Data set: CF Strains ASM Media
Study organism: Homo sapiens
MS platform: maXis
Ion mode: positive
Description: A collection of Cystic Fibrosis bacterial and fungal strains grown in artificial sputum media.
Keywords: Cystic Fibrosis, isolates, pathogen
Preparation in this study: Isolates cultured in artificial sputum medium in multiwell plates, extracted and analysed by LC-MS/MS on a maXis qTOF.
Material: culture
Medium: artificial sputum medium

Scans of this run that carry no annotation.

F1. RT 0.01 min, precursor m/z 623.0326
540.0030 = 100,
623.0292 = 98,
455.9830 = 47,
393.9709 = 35,
457.9836 = 29,
558.0144 = 23,
541.0014 = 22,
475.9916 = 20,
351.9520 = 19,
493.9991 = 19,
477.9924 = 18,
248.9863 = 17,
413.9772 = 16,
415.9728 = 14,
331.9559 = 14,
396.0082 = 12,
226.0052 = 12,
551.5447 = 12,
265.9529 = 12,
225.9693 = 11,
288.9338 = 11,
372.0117 = 11,
349.9578 = 10,
289.9445 = 10,
312.0066 = 9,
478.9977 = 9,
391.9846 = 8,
269.9367 = 8

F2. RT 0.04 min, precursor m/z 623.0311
623.0316 = 100,
540.0048 = 62,
558.0187 = 28,
393.9719 = 19,
455.9809 = 17,
477.9923 = 15,
351.9629 = 14,
541.0039 = 13,
475.9913 = 12,
289.9363 = 12,
478.9968 = 11,
457.9851 = 10,
270.9490 = 10,
416.9549 = 10,
596.4316 = 9,
540.0834 = 9,
532.8687 = 9,
149.9461 = 9,
287.9576 = 9,
413.9727 = 8,
331.9535 = 7,
414.9547 = 7,
559.0226 = 7,
415.9726 = 7,
250.9090 = 6,
411.9836 = 6

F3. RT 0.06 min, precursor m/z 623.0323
623.0320 = 100,
540.0026 = 73,
455.9908 = 41,
477.9918 = 32,
393.9715 = 31,
541.0098 = 18,
247.9283 = 17,
559.0070 = 16,
558.0188 = 15,
391.9821 = 14,
475.9929 = 13,
479.9892 = 13,
415.9707 = 13,
168.0073 = 11,
371.9669 = 11,
267.9505 = 11,
311.9503 = 11,
144.0036 = 10,
413.9792 = 9,
354.9369 = 9,
493.9998 = 9,
456.9870 = 8,
332.9401 = 8,
560.0208 = 7,
291.9395 = 7

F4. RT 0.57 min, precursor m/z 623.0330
623.0330 = 100,
540.0034 = 92,
558.0139 = 38,
415.9745 = 26,
477.9909 = 24,
541.0087 = 18,
455.9836 = 14,
291.9360 = 14,
125.9929 = 14,
373.9625 = 14,
396.0365 = 12,
393.9680 = 11,
269.9294 = 11,
351.9638 = 10,
353.9487 = 10,
214.9700 = 10,
331.9477 = 10,
475.9997 = 10,
520.0000 = 10,
205.2090 = 9,
246.9926 = 9,
478.9997 = 9,
290.9862 = 8,
394.9712 = 8,
476.9900 = 7,
354.9330 = 6,
457.9915 = 6

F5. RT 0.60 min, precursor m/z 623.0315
540.0046 = 100,
623.0334 = 72,
477.9893 = 46,
455.9874 = 34,
475.9927 = 22,
558.0203 = 22,
329.9601 = 20,
542.0073 = 20,
453.8927 = 19,
349.9643 = 17,
393.9754 = 16,
593.9103 = 16,
292.9196 = 15,
415.9684 = 15,
476.9977 = 15,
331.9501 = 14,
238.9767 = 14,
372.9713 = 14,
352.9413 = 13,
168.0036 = 13,
190.9764 = 13,
541.0071 = 13,
354.9390 = 11,
434.9669 = 11,
291.9355 = 10,
413.9674 = 9

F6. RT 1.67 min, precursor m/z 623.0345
540.0058 = 100,
623.0298 = 81,
477.9913 = 32,
541.0047 = 31,
415.9731 = 23,
455.9843 = 22,
558.0217 = 21,
393.9714 = 17,
329.9596 = 16,
413.9717 = 16,
290.9235 = 16,
289.9425 = 15,
478.9879 = 15,
391.9766 = 13,
475.9871 = 12,
207.9487 = 11,
311.0120 = 11,
539.7555 = 10,
287.9399 = 10,
311.9469 = 10,
290.0020 = 10,
353.9550 = 10,
222.9644 = 9,
108.0038 = 9,
245.9563 = 9,
312.0084 = 9,
493.0591 = 9,
172.1211 = 9

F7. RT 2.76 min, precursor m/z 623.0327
540.0057 = 100,
623.0330 = 97,
477.9878 = 64,
558.0190 = 53,
455.9881 = 50,
415.9738 = 33,
393.9682 = 25,
391.9839 = 23,
475.9990 = 20,
123.0194 = 19,
413.9666 = 18,
478.9967 = 18,
136.0723 = 18,
226.9915 = 17,
103.0079 = 17,
353.9581 = 17,
276.0445 = 16,
351.9579 = 16,
311.9514 = 16,
621.3236 = 16,
416.9689 = 15,
618.3592 = 15,
99.9939 = 15,
231.1051 = 15,
331.9608 = 15,
123.0966 = 14,
251.8553 = 14,
410.9653 = 14

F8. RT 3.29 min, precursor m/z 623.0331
623.0291 = 100,
540.0111 = 68,
415.9705 = 28,
455.9893 = 28,
475.9948 = 28,
413.9825 = 24,
393.9760 = 22,
558.0196 = 21,
477.9909 = 20,
541.0037 = 20,
352.9343 = 19,
287.9376 = 17,
496.0044 = 16,
456.0595 = 14,
559.0200 = 14,
317.0181 = 14,
558.3071 = 14,
226.1101 = 13,
130.0445 = 13,
166.1625 = 13,
553.8072 = 12,
307.0635 = 12,
248.9741 = 12,
418.7555 = 12,
168.1414 = 11,
387.9644 = 11,
206.9697 = 11,
539.6359 = 11

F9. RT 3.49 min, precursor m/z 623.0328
540.0063 = 100,
623.0336 = 75,
558.0193 = 51,
393.9718 = 48,
415.9746 = 31,
478.9850 = 30,
455.2832 = 25,
306.0612 = 23,
209.0972 = 23,
167.0863 = 21,
232.9918 = 19,
291.9366 = 19,
231.9068 = 18,
455.9908 = 18,
476.9980 = 17,
374.1395 = 17,
286.9387 = 17,
127.9876 = 16,
258.8724 = 16,
564.9544 = 16,
298.1150 = 16,
333.1089 = 16,
310.9984 = 16,
336.9548 = 16,
475.9901 = 16,
541.0732 = 16,
227.1695 = 15,
244.0865 = 15

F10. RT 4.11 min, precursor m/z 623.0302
623.0340 = 100,
540.0075 = 81,
558.0182 = 60,
477.9864 = 50,
393.9697 = 43,
125.9895 = 37,
455.9920 = 34,
413.9802 = 28,
331.9539 = 27,
457.9954 = 26,
475.9975 = 26,
292.9235 = 22,
210.1937 = 21,
351.9662 = 19,
329.9620 = 18,
102.0559 = 17,
290.9306 = 17,
227.9641 = 17,
344.9044 = 17,
251.1620 = 16,
558.0818 = 16,
612.4865 = 16,
415.9748 = 15,
541.0070 = 14,
210.0784 = 14,
458.4655 = 14,
269.9458 = 14,
361.0485 = 14

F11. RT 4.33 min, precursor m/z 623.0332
477.9909 = 100,
623.0347 = 100,
540.0052 = 94,
475.9924 = 55,
393.9737 = 44,
351.9615 = 41,
558.0236 = 27,
395.9650 = 26,
333.9521 = 26,
209.1171 = 24,
269.9358 = 23,
413.9669 = 22,
352.9395 = 22,
565.6203 = 21,
469.7620 = 20,
432.7619 = 20,
547.1749 = 20,
455.9826 = 19,
449.7350 = 19,
539.3540 = 19,
513.0997 = 18,
541.0126 = 18,
378.9531 = 18,
416.9918 = 18,
227.1783 = 18,
415.9770 = 18,
435.9739 = 18,
216.1228 = 17

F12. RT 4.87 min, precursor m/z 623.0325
623.0386 = 100,
540.0054 = 58,
558.0131 = 47,
540.9991 = 36,
372.9753 = 30,
540.0840 = 28,
413.8884 = 26,
351.9582 = 24,
477.9905 = 24,
268.9244 = 24,
123.0416 = 24,
175.0072 = 24,
309.0348 = 24,
475.9937 = 24,
317.0380 = 22,
240.0966 = 21,
560.0276 = 21,
115.0568 = 20,
411.9858 = 20,
126.9888 = 20,
223.0151 = 20,
440.0541 = 20,
207.0540 = 19,
175.0335 = 19,
269.9882 = 19,
289.9362 = 19,
333.9547 = 19,
476.2211 = 19

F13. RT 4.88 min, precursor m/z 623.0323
623.0306 = 100,
540.0065 = 87,
558.0198 = 37,
269.0312 = 31,
380.9449 = 30,
475.9850 = 30,
477.9957 = 30,
455.9860 = 28,
176.0686 = 22,
288.9378 = 22,
225.0651 = 19,
300.8600 = 18,
338.9426 = 18,
457.9778 = 18,
88.0458 = 17,
208.9620 = 17,
291.9418 = 17,
442.9779 = 17,
349.1593 = 17,
289.9401 = 17,
263.7146 = 16,
287.9578 = 16,
413.9635 = 16,
418.9873 = 16,
204.9755 = 16,
161.0595 = 15,
435.9687 = 15,
333.0181 = 15

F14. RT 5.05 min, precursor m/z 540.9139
381.0310 = 100,
379.0324 = 86,
352.9467 = 82,
354.9463 = 71,
540.9147 = 40,
538.9130 = 37,
382.0301 = 24,
152.9985 = 22,
210.0663 = 22,
380.0316 = 17,
181.0649 = 14,
202.9538 = 14,
152.9280 = 14,
155.0033 = 14,
444.9238 = 14,
237.1211 = 13,
461.9440 = 13,
278.8988 = 13,
362.9355 = 13,
378.2762 = 13,
230.0155 = 12,
213.0738 = 12,
114.0397 = 12,
201.0048 = 12,
425.2644 = 12,
288.0488 = 11,
121.0278 = 11,
213.1086 = 11

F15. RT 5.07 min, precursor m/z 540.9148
379.0325 = 100,
381.0309 = 85,
354.9464 = 73,
352.9471 = 64,
540.9162 = 39,
210.0684 = 34,
153.0003 = 30,
380.0367 = 28,
200.9548 = 23,
538.9139 = 20,
382.0319 = 19,
353.9500 = 13,
355.9509 = 13,
381.0844 = 11,
182.0737 = 9,
274.0318 = 8,
121.0343 = 8,
202.9516 = 7,
181.0653 = 7,
350.0249 = 6,
271.1119 = 6,
383.0424 = 6,
442.9248 = 5,
172.9619 = 5,
211.0688 = 5,
197.1345 = 5,
315.1059 = 5,
444.9378 = 5

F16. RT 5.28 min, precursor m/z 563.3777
563.3777 = 100,
276.1469 = 18,
129.0692 = 14,
400.9447 = 12,
131.0063 = 12,
439.1660 = 12,
336.8486 = 12,
282.2017 = 11,
471.1761 = 11,
272.9520 = 11,
287.0981 = 11,
409.1781 = 10,
372.7792 = 10,
323.1740 = 9,
352.9021 = 9,
198.1544 = 8,
267.1311 = 8,
316.9825 = 8,
477.9922 = 8,
430.9153 = 8,
135.0008 = 8,
278.1457 = 8,
523.0171 = 7,
302.1300 = 7,
453.1475 = 7,
500.3647 = 7,
389.0377 = 7,
353.0440 = 6

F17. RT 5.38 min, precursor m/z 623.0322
623.0345 = 100,
540.0061 = 68,
475.9872 = 36,
393.9759 = 35,
558.0196 = 30,
477.9955 = 27,
206.9697 = 23,
405.3393 = 19,
405.1552 = 19,
290.0090 = 18,
413.9978 = 17,
86.9765 = 17,
268.9994 = 17,
172.8784 = 16,
286.9400 = 16,
270.9198 = 15,
285.1011 = 15,
416.9756 = 15,
291.9350 = 15,
611.2817 = 15,
257.1449 = 15,
478.9929 = 15,
316.8163 = 14,
269.9385 = 14,
349.9782 = 14,
560.2345 = 14,
373.2325 = 14,
594.9282 = 14

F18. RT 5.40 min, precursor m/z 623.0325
623.0321 = 100,
540.0067 = 62,
558.0187 = 53,
475.9854 = 42,
415.9737 = 31,
371.9689 = 28,
455.9862 = 27,
351.2202 = 25,
477.9816 = 24,
263.1372 = 22,
478.9813 = 21,
266.1543 = 20,
310.0980 = 19,
382.2419 = 19,
392.0354 = 19,
479.4018 = 19,
229.0339 = 18,
462.1888 = 18,
287.9498 = 18,
499.1432 = 18,
145.0121 = 18,
251.1179 = 18,
330.9898 = 18,
478.1013 = 18,
620.4425 = 18,
146.0649 = 17,
241.0247 = 17,
333.9505 = 17

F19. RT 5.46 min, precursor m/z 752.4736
266.1503 = 100,
267.1557 = 24,
509.3115 = 11,
214.7950 = 9,
262.1640 = 9,
425.1414 = 8,
263.2401 = 8,
299.0455 = 7,
401.1199 = 7,
413.2615 = 7,
484.7304 = 7,
186.1393 = 6,
196.8610 = 6,
284.1586 = 6,
244.1670 = 6,
398.8816 = 6,
385.1931 = 6,
268.1606 = 6,
436.3047 = 6,
493.1520 = 6,
527.8013 = 6,
458.9164 = 6,
181.1317 = 6,
511.3181 = 6,
692.2206 = 6,
216.9914 = 5,
264.1310 = 5,
420.8690 = 5

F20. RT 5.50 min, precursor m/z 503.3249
244.1704 = 100,
260.1647 = 91,
245.1709 = 21,
261.1705 = 15,
260.2097 = 14,
244.2169 = 12,
130.0626 = 11,
132.0995 = 10,
299.1076 = 10,
301.1325 = 10,
105.0679 = 9,
237.1794 = 9,
260.7467 = 9,
142.1893 = 8,
202.1762 = 8,
110.1047 = 8,
129.1009 = 8,
312.9011 = 8,
217.9472 = 8,
396.1669 = 8,
184.9102 = 7,
159.0724 = 7,
191.0229 = 7,
121.9371 = 7,
282.8266 = 7,
296.0830 = 7,
303.3269 = 7,
269.1559 = 7

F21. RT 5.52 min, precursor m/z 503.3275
244.1688 = 100,
260.1649 = 61,
245.1736 = 22,
261.1668 = 14,
242.1520 = 13,
172.0691 = 6,
188.9570 = 6,
186.2100 = 6,
409.1574 = 6,
105.0700 = 5,
362.0916 = 5,
471.2498 = 5,
272.1515 = 5,
149.0154 = 5,
269.0679 = 5,
269.1103 = 4,
117.0547 = 4,
162.0677 = 4,
157.1257 = 4,
262.1681 = 4,
284.1755 = 4,
332.1680 = 4,
152.1104 = 4,
208.1381 = 4,
223.0923 = 4,
337.2029 = 4,
222.7984 = 4,
250.1391 = 4

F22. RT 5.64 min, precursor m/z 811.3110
425.1367 = 100,
426.1388 = 24,
427.1353 = 12,
410.1651 = 6,
409.1586 = 4,
428.1378 = 4

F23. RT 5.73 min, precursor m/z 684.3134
409.1627 = 100,
622.0327 = 13,
410.1695 = 12,
404.7631 = 9,
399.0009 = 9,
399.6563 = 9,
219.0255 = 8,
565.1195 = 8,
585.0399 = 8,
155.0074 = 8,
184.0354 = 8,
297.2891 = 8,
392.2045 = 8,
409.2225 = 8,
389.1791 = 8,
440.0207 = 8,
459.9477 = 8,
548.0403 = 7,
141.9855 = 7,
430.7010 = 7,
462.0049 = 7,
407.1943 = 7,
340.9657 = 7,
446.1716 = 7,
411.3484 = 7,
401.1400 = 6,
356.1360 = 6,
454.9267 = 6

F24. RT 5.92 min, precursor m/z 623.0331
623.0335 = 100,
540.0073 = 42,
477.9921 = 31,
393.9732 = 21,
269.9488 = 20,
291.9382 = 20,
478.9897 = 16,
541.0055 = 16,
363.2892 = 13,
437.1938 = 13,
261.1877 = 13,
311.9594 = 13,
325.0350 = 13,
564.3587 = 11,
119.0481 = 11,
475.9861 = 11,
206.9753 = 11,
568.6405 = 11,
621.4161 = 11,
386.9782 = 11,
413.9609 = 10,
558.0219 = 10,
298.1696 = 10,
167.9403 = 10,
307.1957 = 10,
415.9778 = 10,
445.4663 = 10,
351.9655 = 10

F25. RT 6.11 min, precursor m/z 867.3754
453.1691 = 100,
454.1736 = 27,
455.1694 = 13,
437.1939 = 6,
456.1718 = 6,
438.1995 = 4,
441.2018 = 4,
310.9949 = 4,
306.0961 = 4,
292.9822 = 4,
243.1465 = 3,
457.2194 = 3,
416.9759 = 3,
844.4636 = 3,
429.0775 = 3,
434.8781 = 3,
264.2444 = 3,
432.2043 = 3,
573.1104 = 3,
101.0683 = 3,
243.7606 = 3,
805.0024 = 3,
188.1464 = 3,
452.2260 = 3

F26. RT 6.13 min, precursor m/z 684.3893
270.1853 = 100,
271.1876 = 22,
268.1696 = 17,
437.1892 = 6

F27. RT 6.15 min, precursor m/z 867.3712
453.1671 = 100,
454.1725 = 32,
437.1908 = 14,
455.1677 = 12,
438.1992 = 11,
605.5334 = 7,
453.2448 = 7,
249.1807 = 6,
114.0631 = 5,
706.1335 = 5,
745.9424 = 5,
354.9589 = 5,
109.0953 = 5,
244.8104 = 5,
717.1474 = 5,
204.8502 = 5,
454.3500 = 5,
167.1760 = 5,
567.5649 = 5,
464.1563 = 4,
439.2039 = 4,
457.1717 = 4,
499.3115 = 4,
456.1853 = 4,
564.7507 = 4,
585.3665 = 4,
606.5919 = 4,
527.0070 = 4

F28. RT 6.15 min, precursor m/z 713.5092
299.3055 = 100,
300.3090 = 32,
282.2794 = 27,
280.2676 = 12,
297.2891 = 12,
439.2014 = 11,
296.2013 = 10,
195.0245 = 9,
437.1926 = 8,
224.7847 = 8,
293.9523 = 8,
303.1848 = 8,
283.2859 = 8,
447.2007 = 7,
281.3208 = 7,
384.8304 = 7,
250.2488 = 7,
295.7477 = 6,
167.1966 = 6,
294.1807 = 6,
299.8780 = 6,
307.0912 = 6,
647.7609 = 6,
296.2471 = 6,
298.8565 = 6,
281.2694 = 6,
298.2760 = 6,
222.0097 = 6

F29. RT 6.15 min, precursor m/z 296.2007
184.0758 = 100,
159.0678 = 45,
185.0818 = 40,
172.0768 = 25,
168.0802 = 23,
186.0886 = 23,
296.2016 = 20,
160.0736 = 10,
173.0791 = 9,
294.1868 = 8,
158.0630 = 8,
120.0466 = 7,
198.0893 = 7,
210.0905 = 6,
156.0801 = 6,
187.0969 = 6,
110.0254 = 6,
211.0763 = 5,
166.0668 = 5,
199.1013 = 5,
169.0807 = 5,
112.9977 = 5,
225.1109 = 5,
115.0353 = 5,
110.0587 = 4,
128.0601 = 4,
132.0831 = 4,
185.1128 = 4

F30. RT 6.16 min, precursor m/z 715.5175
299.3049 = 100,
577.5417 = 14,
437.1895 = 12,
282.2781 = 10,
175.1333 = 10,
300.3050 = 8,
117.0894 = 8,
285.2787 = 8,
525.8528 = 8,
605.9455 = 8,
234.1793 = 7,
298.2999 = 7,
512.1182 = 7,
117.1062 = 7,
302.1748 = 7,
453.1488 = 6,
261.1510 = 6,
406.2158 = 6,
211.2033 = 6,
228.2521 = 6,
301.3116 = 6,
577.5142 = 6,
578.5264 = 6,
97.0971 = 6,
272.1741 = 6,
351.0633 = 6,
429.2126 = 6,
525.0099 = 6

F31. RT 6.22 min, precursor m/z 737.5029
437.1939 = 100,
737.4997 = 75,
438.2013 = 24,
184.0770 = 23,
165.1669 = 15,
644.9150 = 13,
294.1813 = 13,
323.3008 = 13,
593.5850 = 12,
648.1650 = 12,
196.0193 = 12,
664.3480 = 12,
383.2600 = 12,
397.1956 = 11,
414.8061 = 11,
644.0152 = 11,
185.0748 = 11,
627.2830 = 10,
668.9879 = 10,
436.9148 = 10,
352.9427 = 10,
599.8441 = 10,
518.9376 = 10,
130.1213 = 9,
140.0873 = 9,
187.1086 = 9,
578.5230 = 9,
414.8542 = 9

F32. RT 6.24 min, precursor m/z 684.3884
270.1849 = 100,
272.2002 = 81,
271.1868 = 23,
273.2013 = 13,
537.9649 = 7,
274.8797 = 7,
118.8876 = 6,
225.1811 = 6,
256.8673 = 6,
272.2470 = 6,
294.1873 = 6,
381.7207 = 6,
462.9747 = 6,
621.0458 = 5,
149.0856 = 5,
348.8618 = 5,
628.9822 = 5,
374.2388 = 5,
274.1979 = 5,
413.1682 = 5,
159.0650 = 5,
556.0963 = 5,
310.1711 = 4,
533.1255 = 4,
190.8249 = 4,
548.9288 = 4,
227.1392 = 4,
440.9881 = 4

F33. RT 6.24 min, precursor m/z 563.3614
294.1811 = 100,
292.1663 = 60,
293.1724 = 31,
288.1963 = 23,
295.1812 = 21,
273.2037 = 19,
272.1983 = 15,
158.9673 = 13,
289.1930 = 13,
141.1174 = 12,
333.1881 = 12,
270.1936 = 12,
310.1732 = 11,
310.9172 = 11,
206.0838 = 11,
294.2262 = 11,
264.2633 = 10,
288.1565 = 10,
215.1154 = 10,
357.0853 = 10,
379.1617 = 10,
160.0719 = 10,
496.3927 = 9,
289.2610 = 9,
291.1913 = 9,
313.1891 = 9,
435.2379 = 9,
271.1911 = 9

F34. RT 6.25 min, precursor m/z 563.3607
294.1821 = 100,
292.1665 = 74,
295.1840 = 15,
272.2022 = 15,
293.1697 = 14,
273.2036 = 14,
204.1310 = 11,
312.1930 = 11,
292.1318 = 11,
344.8341 = 11,
411.1749 = 10,
142.9393 = 9,
472.1604 = 9,
258.8018 = 9,
268.8981 = 9,
80.9519 = 8,
479.0358 = 8,
274.1981 = 8,
293.8807 = 8,
244.8975 = 8,
480.7471 = 8,
486.0573 = 7,
335.2052 = 7,
225.1007 = 7,
169.0239 = 7,
286.1087 = 7,
296.1991 = 7,
439.0244 = 7

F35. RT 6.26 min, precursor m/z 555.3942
284.2003 = 100,
270.1852 = 67,
272.1998 = 65,
288.1971 = 23,
285.2033 = 18,
271.1870 = 17,
437.2127 = 11,
273.2007 = 7,
177.8905 = 7,
252.1740 = 7,
161.1755 = 6,
338.1998 = 6,
339.1546 = 6,
282.8766 = 6,
409.0373 = 6,
438.1959 = 6,
131.0096 = 6,
156.0336 = 5,
133.0653 = 5,
271.9676 = 5,
154.9454 = 5,
286.1917 = 5,
284.2423 = 5,
249.2688 = 5,
287.1924 = 5,
249.1401 = 5,
272.3021 = 5,
198.0872 = 4

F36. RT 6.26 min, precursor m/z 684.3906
270.1860 = 100,
272.1992 = 92,
413.2685 = 16,
292.1997 = 14,
511.8980 = 14,
253.1364 = 14,
273.2074 = 13,
201.9923 = 12,
551.1995 = 12,
294.1943 = 12,
622.0323 = 12,
475.0891 = 12,
339.2901 = 11,
407.1138 = 11,
416.0706 = 11,
120.0457 = 10,
273.1031 = 10,
597.0048 = 10,
163.0687 = 10,
310.1012 = 10,
257.0204 = 10,
385.0058 = 10,
431.0721 = 10,
452.1367 = 10,
670.7068 = 10,
190.9238 = 9,
434.9231 = 9,
454.1254 = 9

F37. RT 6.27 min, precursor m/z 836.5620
294.1830 = 100,
292.1670 = 53,
295.1869 = 24,
296.1889 = 15,
565.3846 = 12,
294.0716 = 9,
256.8197 = 8,
312.1984 = 8,
198.0033 = 7,
310.1992 = 7,
154.9529 = 7,
184.0676 = 7,
335.2161 = 7,
270.1741 = 7,
272.2136 = 7,
131.0164 = 6,
563.3619 = 6,
576.7654 = 6,
563.1314 = 6,
219.9324 = 6,
577.5209 = 6,
809.2821 = 6,
172.2020 = 6,
313.1928 = 5,
210.9233 = 5,
568.3796 = 5,
814.9980 = 5,
288.1972 = 5

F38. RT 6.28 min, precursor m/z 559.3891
288.1965 = 100,
272.2008 = 84,
270.1859 = 62,
289.2004 = 30,
273.2028 = 23,
271.1870 = 12,
294.1846 = 10,
184.0743 = 7,
286.2007 = 5,
288.2537 = 5,
324.1431 = 4,
285.1915 = 4,
233.8236 = 4,
286.7412 = 4,
291.1609 = 4,
299.2277 = 4,
265.0234 = 4,
270.2558 = 4,
274.2067 = 4,
208.9705 = 4,
119.0828 = 4,
291.2118 = 4,
290.2034 = 3,
168.8712 = 3,
101.0402 = 3,
302.9563 = 3,
272.2496 = 3,
284.9901 = 3

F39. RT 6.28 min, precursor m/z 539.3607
270.1856 = 100,
272.2011 = 86,
271.1889 = 15,
273.2039 = 8

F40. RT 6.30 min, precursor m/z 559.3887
272.2024 = 100,
270.1852 = 85,
288.1952 = 80,
271.1870 = 21,
273.2031 = 20,
289.1979 = 20,
172.0715 = 8,
272.2472 = 7,
409.0291 = 7,
276.0510 = 6,
292.1703 = 6,
383.2681 = 6,
250.9758 = 6,
285.2015 = 6,
273.2524 = 5,
284.2489 = 5,
162.1308 = 5,
292.8218 = 5,
479.1879 = 5,
215.1301 = 5,
271.3287 = 5,
284.2104 = 5,
288.0250 = 5,
288.8048 = 5,
181.1317 = 5,
274.2160 = 5,
119.8759 = 5,
160.0745 = 5

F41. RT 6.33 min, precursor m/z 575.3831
288.1942 = 100,
289.1980 = 22,
272.2021 = 20,
112.9890 = 15,
287.1210 = 15,
276.8801 = 14,
284.1914 = 14,
241.0177 = 14,
520.3008 = 14,
270.1801 = 13,
147.1138 = 13,
527.3801 = 12,
262.1634 = 12,
277.1713 = 11,
189.1067 = 11,
391.1176 = 11,
303.3052 = 11,
475.9594 = 11,
365.9781 = 11,
101.0939 = 10,
261.1666 = 10,
573.3701 = 10,
388.8996 = 9,
409.3259 = 9,
249.1616 = 9,
362.2646 = 9,
336.7712 = 8,
311.1095 = 8

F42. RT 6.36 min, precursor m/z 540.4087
270.1857 = 100,
272.1996 = 63,
273.2019 = 37,
271.1884 = 24,
179.0372 = 14,
320.9757 = 13,
294.2243 = 13,
537.2679 = 12,
212.9253 = 12,
282.3212 = 11,
96.0908 = 11,
260.8968 = 11,
151.1433 = 11,
253.2383 = 11,
202.1049 = 11,
215.1675 = 11,
284.2014 = 11,
295.8906 = 10,
355.2052 = 10,
357.1410 = 10,
166.9726 = 10,
157.1227 = 10,
132.9825 = 9,
250.7958 = 9,
371.2140 = 9,
390.0607 = 9,
241.0208 = 9,
481.2212 = 9

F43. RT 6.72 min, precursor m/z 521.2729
351.1398 = 100,
379.1718 = 51,
205.0819 = 22,
225.0083 = 20,
300.1121 = 18,
356.1039 = 16,
105.9950 = 15,
389.0926 = 15,
312.1384 = 14,
371.1575 = 14,
119.0828 = 14,
330.1168 = 14,
362.8672 = 14,
333.1230 = 13,
173.0665 = 13,
313.0803 = 13,
161.9259 = 13,
149.0201 = 13,
155.0098 = 12,
159.9991 = 12,
328.1029 = 12,
382.1328 = 12,
104.9945 = 12,
175.0702 = 12,
295.2318 = 12,
252.0856 = 12,
322.3205 = 12,
280.2516 = 11

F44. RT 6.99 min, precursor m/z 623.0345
539.9988 = 100,
623.0366 = 92,
289.9503 = 38,
558.0136 = 33,
391.9790 = 30,
477.9868 = 29,
475.9997 = 28,
621.3218 = 24,
328.3423 = 24,
331.9564 = 22,
332.9926 = 22,
451.3047 = 22,
455.9879 = 22,
498.0023 = 22,
265.2761 = 21,
137.1318 = 19,
276.9801 = 19,
558.0558 = 19,
335.1399 = 19,
405.7596 = 18,
286.1862 = 18,
415.9729 = 18,
416.0141 = 18,
476.0735 = 18,
165.0570 = 17,
261.1898 = 17,
478.9891 = 17,
497.7406 = 17

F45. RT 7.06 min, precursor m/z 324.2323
159.0698 = 100,
210.0939 = 90,
172.0756 = 47,
184.0747 = 46,
198.0899 = 35,
324.2334 = 34,
211.0973 = 28,
196.0743 = 25,
183.0689 = 20,
177.0419 = 18,
159.0378 = 18,
79.0479 = 17,
185.0826 = 17,
173.0796 = 15,
174.1328 = 14,
200.1070 = 14,
155.0694 = 13,
160.0786 = 13,
212.0936 = 13,
161.0514 = 12,
174.0779 = 12,
209.0829 = 12,
239.2351 = 12,
165.1239 = 12,
194.0959 = 12,
186.0850 = 12,
144.8566 = 11,
158.0603 = 11

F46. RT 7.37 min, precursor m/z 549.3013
379.1705 = 100,
380.1740 = 37,
251.1775 = 20,
149.0169 = 19,
381.1756 = 18,
172.9541 = 17,
119.0503 = 16,
320.2184 = 14,
291.2254 = 14,
326.3084 = 14,
549.2945 = 14,
371.2916 = 13,
166.0932 = 13,
189.0773 = 13,
248.2217 = 13,
271.1520 = 13,
281.0908 = 12,
406.9776 = 12,
171.1368 = 12,
119.0134 = 12,
215.1024 = 12,
157.0334 = 11,
282.7964 = 10,
233.1141 = 10,
506.2336 = 10,
362.2200 = 10,
420.7916 = 10,
199.0396 = 10

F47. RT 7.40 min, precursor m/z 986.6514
482.3243 = 100,
341.3039 = 33,
464.3111 = 25,
483.3295 = 19,
484.3300 = 11,
299.1796 = 9,
465.3121 = 8,
421.2729 = 6,
216.0649 = 6,
153.1284 = 6,
342.3063 = 6,
189.0662 = 5,
343.3003 = 5,
403.1489 = 5,
267.0499 = 5,
212.8069 = 5,
485.3338 = 5,
624.4492 = 5,
482.2565 = 4,
591.5292 = 4,
578.5237 = 4,
333.2501 = 4,
467.3137 = 4,
480.3071 = 4,
477.2972 = 4,
527.3120 = 4,
256.0621 = 4,
283.2746 = 4

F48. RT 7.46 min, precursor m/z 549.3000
379.1700 = 100,
380.1702 = 29,
215.0996 = 14,
288.1969 = 12,
233.1108 = 12,
549.2918 = 11,
381.1772 = 10,
282.8663 = 8,
487.2820 = 8,
104.9915 = 7,
149.0152 = 7,
149.0782 = 6,
247.2026 = 6,
174.0196 = 6,
131.0869 = 6,
165.8958 = 6,
234.1190 = 6,
260.1656 = 6,
198.0787 = 6,
420.1960 = 6,
459.3334 = 5,
407.2058 = 5,
546.4863 = 5,
146.9742 = 5,
276.1632 = 5,
465.3729 = 5,
138.1250 = 5,
273.0766 = 5

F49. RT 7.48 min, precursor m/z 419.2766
419.2727 = 100,
230.1506 = 17,
83.0125 = 16,
173.0243 = 13,
184.0807 = 11,
292.9948 = 11,
151.1457 = 10,
175.1198 = 10,
255.0161 = 10,
333.1731 = 10,
285.1808 = 9,
83.0850 = 8,
111.0534 = 8,
199.0981 = 8,
353.1926 = 7,
179.0639 = 7,
262.0990 = 7,
264.2726 = 5,
417.3682 = 5

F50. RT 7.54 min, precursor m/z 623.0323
540.0052 = 100,
623.0338 = 72,
558.0229 = 56,
319.2238 = 51,
541.0184 = 50,
476.0001 = 47,
455.9725 = 43,
331.9564 = 37,
477.9865 = 36,
620.4390 = 36,
476.9969 = 33,
123.9979 = 30,
132.1015 = 29,
163.1451 = 28,
323.2629 = 26,
336.9832 = 24,
415.9747 = 24,
619.3490 = 24,
282.2671 = 24,
393.9654 = 24,
130.0828 = 23,
125.9936 = 23,
149.0151 = 23,
229.9608 = 23,
245.9435 = 23,
241.1877 = 21,
329.9700 = 21,
111.0440 = 21

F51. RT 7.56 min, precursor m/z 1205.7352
701.4070 = 100,
527.3186 = 35,
702.4113 = 22,
528.3250 = 16,
703.4170 = 8,
524.3735 = 6,
387.3084 = 4,
529.3168 = 4,
275.1269 = 4,
359.2758 = 4,
163.0686 = 3,
295.1188 = 3,
696.4495 = 3,
153.1270 = 3,
438.2289 = 3,
701.5250 = 3,
189.1492 = 3,
389.3094 = 3,
702.5815 = 3
